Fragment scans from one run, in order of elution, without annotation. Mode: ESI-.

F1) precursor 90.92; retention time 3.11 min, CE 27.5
m/z: 58.90; Int: 5.7 / m/z: 70.93; Int: 6.6 / m/z: 88.87; Int: 4.6 / m/z: 90.87; Int: 100.0

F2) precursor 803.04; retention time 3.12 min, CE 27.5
m/z: 692.04; Int: 100.0 / m/z: 692.91; Int: 29.1 / m/z: 785.28; Int: 2.4

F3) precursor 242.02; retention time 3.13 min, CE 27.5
m/z: 225.07; Int: 100.0

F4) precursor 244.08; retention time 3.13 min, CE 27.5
m/z: 225.88; Int: 9.9 / m/z: 226.92; Int: 100.0 / m/z: 227.97; Int: 4.1

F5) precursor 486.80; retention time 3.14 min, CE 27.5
m/z: 224.92; Int: 6.3 / m/z: 227.00; Int: 5.2 / m/z: 242.00; Int: 100.0 / m/z: 243.11; Int: 16.6 / m/z: 243.94; Int: 85.8

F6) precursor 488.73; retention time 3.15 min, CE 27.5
m/z: 224.91; Int: 2.5 / m/z: 226.95; Int: 3.9 / m/z: 241.98; Int: 60.8 / m/z: 243.01; Int: 62.1 / m/z: 244.00; Int: 100.0 / m/z: 245.00; Int: 56.6

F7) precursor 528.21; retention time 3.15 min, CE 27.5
m/z: 244.10; Int: 2.2 / m/z: 300.29; Int: 3.4 / m/z: 334.08; Int: 28.3 / m/z: 335.13; Int: 5.4 / m/z: 366.15; Int: 100.0 / m/z: 367.16; Int: 14.2 / m/z: 390.08; Int: 3.4 / m/z: 508.95; Int: 9.0
m/z: 510.04; Int: 4.0

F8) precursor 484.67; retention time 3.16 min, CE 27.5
m/z: 225.06; Int: 6.5 / m/z: 241.46; Int: 4.4 / m/z: 242.11; Int: 100.0

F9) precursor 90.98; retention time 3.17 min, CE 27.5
m/z: 58.99; Int: 4.4 / m/z: 70.90; Int: 10.3 / m/z: 88.95; Int: 3.5 / m/z: 91.01; Int: 100.0

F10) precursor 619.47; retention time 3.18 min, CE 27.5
m/z: 208.07; Int: 18.4 / m/z: 209.23; Int: 5.9 / m/z: 211.08; Int: 20.1 / m/z: 226.05; Int: 26.5 / m/z: 227.01; Int: 2.7 / m/z: 264.14; Int: 3.8 / m/z: 310.29; Int: 2.7 / m/z: 324.15; Int: 2.8
m/z: 354.36; Int: 5.4 / m/z: 356.14; Int: 4.5 / m/z: 358.21; Int: 3.4 / m/z: 365.27; Int: 4.7 / m/z: 373.60; Int: 2.7 / m/z: 375.23; Int: 11.7 / m/z: 376.38; Int: 5.8 / m/z: 387.36; Int: 3.2
m/z: 409.29; Int: 11.9 / m/z: 504.20; Int: 25.4 / m/z: 544.15; Int: 6.0 / m/z: 574.12; Int: 5.2 / m/z: 575.36; Int: 100.0 / m/z: 576.47; Int: 35.6 / m/z: 586.00; Int: 3.7 / m/z: 600.03; Int: 11.0
m/z: 601.18; Int: 8.7 / m/z: 602.23; Int: 9.6 / m/z: 607.15; Int: 6.2 / m/z: 611.22; Int: 3.3

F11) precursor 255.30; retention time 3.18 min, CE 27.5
m/z: 120.24; Int: 4.5 / m/z: 143.13; Int: 3.0 / m/z: 145.02; Int: 3.3 / m/z: 148.01; Int: 3.8 / m/z: 154.86; Int: 11.2 / m/z: 156.07; Int: 4.8 / m/z: 164.30; Int: 18.1 / m/z: 165.07; Int: 3.1
m/z: 179.17; Int: 6.8 / m/z: 183.24; Int: 7.1 / m/z: 192.30; Int: 12.1 / m/z: 193.22; Int: 7.4 / m/z: 196.93; Int: 4.1 / m/z: 198.83; Int: 8.1 / m/z: 207.18; Int: 11.0 / m/z: 210.10; Int: 22.6
m/z: 211.13; Int: 64.7 / m/z: 212.16; Int: 27.4 / m/z: 215.15; Int: 15.3 / m/z: 223.37; Int: 9.1 / m/z: 224.11; Int: 17.7 / m/z: 225.04; Int: 4.0 / m/z: 226.05; Int: 12.0 / m/z: 235.97; Int: 20.5
m/z: 237.00; Int: 100.0 / m/z: 237.77; Int: 7.9 / m/z: 240.09; Int: 51.2 / m/z: 255.14; Int: 50.9

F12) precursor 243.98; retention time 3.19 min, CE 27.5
m/z: 198.93; Int: 5.8 / m/z: 225.18; Int: 6.1 / m/z: 226.12; Int: 15.6 / m/z: 226.97; Int: 100.0 / m/z: 227.97; Int: 7.4

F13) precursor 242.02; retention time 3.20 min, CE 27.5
m/z: 197.08; Int: 3.1 / m/z: 224.92; Int: 100.0 / m/z: 225.96; Int: 10.9

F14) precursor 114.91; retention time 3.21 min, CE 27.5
m/z: 71.12; Int: 3.2 / m/z: 86.95; Int: 0.6 / m/z: 97.01; Int: 2.4 / m/z: 114.92; Int: 100.0

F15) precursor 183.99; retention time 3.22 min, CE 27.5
m/z: 69.05; Int: 3.3 / m/z: 73.06; Int: 3.3 / m/z: 88.95; Int: 39.7 / m/z: 92.01; Int: 2.5 / m/z: 93.01; Int: 6.4 / m/z: 94.97; Int: 4.0 / m/z: 95.87; Int: 5.4 / m/z: 96.77; Int: 4.5
m/z: 101.07; Int: 10.2 / m/z: 108.92; Int: 18.3 / m/z: 110.97; Int: 2.7 / m/z: 112.88; Int: 3.2 / m/z: 121.05; Int: 5.7 / m/z: 123.12; Int: 7.0 / m/z: 125.07; Int: 4.1 / m/z: 135.08; Int: 2.8
m/z: 137.11; Int: 6.9 / m/z: 138.44; Int: 4.5 / m/z: 139.13; Int: 72.3 / m/z: 140.12; Int: 14.4 / m/z: 141.05; Int: 7.9 / m/z: 147.25; Int: 3.0 / m/z: 151.03; Int: 6.1 / m/z: 153.16; Int: 11.5
m/z: 155.16; Int: 11.9 / m/z: 165.04; Int: 100.0 / m/z: 166.07; Int: 8.9 / m/z: 166.87; Int: 2.8

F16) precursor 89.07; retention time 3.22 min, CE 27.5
m/z: 59.09; Int: 0.7 / m/z: 88.91; Int: 100.0

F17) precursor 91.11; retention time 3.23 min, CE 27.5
m/z: 59.03; Int: 4.7 / m/z: 70.94; Int: 9.2 / m/z: 74.94; Int: 0.8 / m/z: 88.86; Int: 3.5 / m/z: 90.96; Int: 100.0

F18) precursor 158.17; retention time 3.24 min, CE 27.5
m/z: 99.00; Int: 0.6 / m/z: 111.02; Int: 0.6 / m/z: 112.08; Int: 2.0 / m/z: 112.93; Int: 3.9 / m/z: 114.97; Int: 0.6 / m/z: 127.08; Int: 0.8 / m/z: 129.14; Int: 0.6 / m/z: 138.96; Int: 2.9
m/z: 141.14; Int: 1.4 / m/z: 158.06; Int: 100.0

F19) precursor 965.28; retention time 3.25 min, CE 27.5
m/z: 808.20; Int: 2.4 / m/z: 854.07; Int: 2.2 / m/z: 941.35; Int: 25.0 / m/z: 942.15; Int: 10.2 / m/z: 943.13; Int: 3.5 / m/z: 946.91; Int: 3.1 / m/z: 947.65; Int: 4.5 / m/z: 950.10; Int: 76.5
m/z: 950.73; Int: 100.0

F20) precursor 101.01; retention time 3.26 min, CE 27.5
m/z: 57.01; Int: 6.7 / m/z: 100.93; Int: 100.0

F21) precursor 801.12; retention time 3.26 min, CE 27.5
m/z: 667.87; Int: 4.5 / m/z: 668.62; Int: 3.1 / m/z: 689.74; Int: 100.0 / m/z: 690.36; Int: 87.0 / m/z: 691.01; Int: 22.7 / m/z: 755.10; Int: 2.2 / m/z: 769.73; Int: 5.6 / m/z: 779.83; Int: 3.6
m/z: 781.72; Int: 2.4

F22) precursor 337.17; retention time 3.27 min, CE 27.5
m/z: 293.04; Int: 100.0 / m/z: 294.08; Int: 11.9

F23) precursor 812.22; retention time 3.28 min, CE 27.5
m/z: 679.11; Int: 22.9 / m/z: 679.89; Int: 7.1 / m/z: 701.06; Int: 100.0 / m/z: 701.90; Int: 11.6 / m/z: 745.15; Int: 2.0 / m/z: 789.14; Int: 2.7 / m/z: 790.51; Int: 2.3

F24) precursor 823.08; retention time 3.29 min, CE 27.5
m/z: 482.59; Int: 2.7 / m/z: 600.96; Int: 2.5 / m/z: 603.21; Int: 3.2 / m/z: 651.75; Int: 2.0 / m/z: 689.86; Int: 41.6 / m/z: 690.67; Int: 44.7 / m/z: 692.58; Int: 2.6 / m/z: 702.99; Int: 4.1
m/z: 710.60; Int: 3.2 / m/z: 712.09; Int: 100.0 / m/z: 712.87; Int: 21.0 / m/z: 727.25; Int: 2.3 / m/z: 763.16; Int: 2.1 / m/z: 768.15; Int: 3.1 / m/z: 773.64; Int: 4.3 / m/z: 778.03; Int: 2.6
m/z: 778.99; Int: 3.4 / m/z: 790.50; Int: 5.2 / m/z: 792.26; Int: 2.3 / m/z: 796.44; Int: 2.4 / m/z: 800.58; Int: 36.5 / m/z: 801.39; Int: 27.6 / m/z: 802.10; Int: 5.3 / m/z: 804.00; Int: 7.9
m/z: 805.21; Int: 5.4 / m/z: 806.27; Int: 6.3 / m/z: 807.04; Int: 5.3 / m/z: 807.73; Int: 6.9

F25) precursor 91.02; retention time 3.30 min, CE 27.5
m/z: 58.92; Int: 5.9 / m/z: 71.01; Int: 6.1 / m/z: 89.03; Int: 3.0 / m/z: 90.89; Int: 100.0

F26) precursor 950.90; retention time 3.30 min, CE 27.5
m/z: 726.46; Int: 11.5 / m/z: 758.50; Int: 6.5 / m/z: 796.90; Int: 7.9 / m/z: 799.01; Int: 73.9 / m/z: 800.11; Int: 18.3 / m/z: 808.59; Int: 16.0 / m/z: 836.14; Int: 6.6 / m/z: 839.38; Int: 42.9
m/z: 840.39; Int: 15.8 / m/z: 848.06; Int: 100.0 / m/z: 849.00; Int: 11.1 / m/z: 874.37; Int: 9.4 / m/z: 884.09; Int: 43.2 / m/z: 884.89; Int: 8.2 / m/z: 885.53; Int: 6.7 / m/z: 892.81; Int: 19.0
m/z: 893.55; Int: 47.8 / m/z: 904.64; Int: 9.1 / m/z: 907.24; Int: 11.8 / m/z: 918.12; Int: 11.2 / m/z: 919.58; Int: 11.4 / m/z: 928.24; Int: 25.0 / m/z: 929.30; Int: 7.9 / m/z: 932.39; Int: 60.1
m/z: 933.02; Int: 65.3 / m/z: 933.65; Int: 70.0 / m/z: 934.33; Int: 10.9 / m/z: 940.86; Int: 9.2

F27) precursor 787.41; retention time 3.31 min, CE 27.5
m/z: 669.64; Int: 2.1 / m/z: 694.47; Int: 4.5 / m/z: 741.43; Int: 3.6 / m/z: 743.09; Int: 51.8 / m/z: 743.83; Int: 13.0 / m/z: 764.99; Int: 3.8 / m/z: 766.11; Int: 2.8 / m/z: 769.49; Int: 21.6
m/z: 770.20; Int: 11.4 / m/z: 775.41; Int: 100.0 / m/z: 776.35; Int: 13.6

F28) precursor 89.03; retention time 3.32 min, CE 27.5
m/z: 88.93; Int: 100.0

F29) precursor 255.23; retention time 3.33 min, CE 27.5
m/z: 73.94; Int: 12.2 / m/z: 131.17; Int: 5.6 / m/z: 180.16; Int: 10.8 / m/z: 180.85; Int: 2.8 / m/z: 183.10; Int: 2.7 / m/z: 211.06; Int: 100.0 / m/z: 212.28; Int: 12.8 / m/z: 225.95; Int: 3.0
m/z: 236.30; Int: 2.5 / m/z: 237.16; Int: 10.9 / m/z: 238.19; Int: 2.9 / m/z: 239.11; Int: 3.3 / m/z: 255.27; Int: 9.5

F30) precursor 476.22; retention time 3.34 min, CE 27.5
m/z: 194.00; Int: 5.7 / m/z: 281.07; Int: 100.0 / m/z: 282.17; Int: 8.2

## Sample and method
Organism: Rattus norvegicus
Mass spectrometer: Thermo Q Exactive Orbitrap
Material: brain tissue
Method: negative mode, reversed phase C18-PFP
This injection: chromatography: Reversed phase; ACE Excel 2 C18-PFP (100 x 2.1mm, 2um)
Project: Cocaine administration and withdrawal
Accession: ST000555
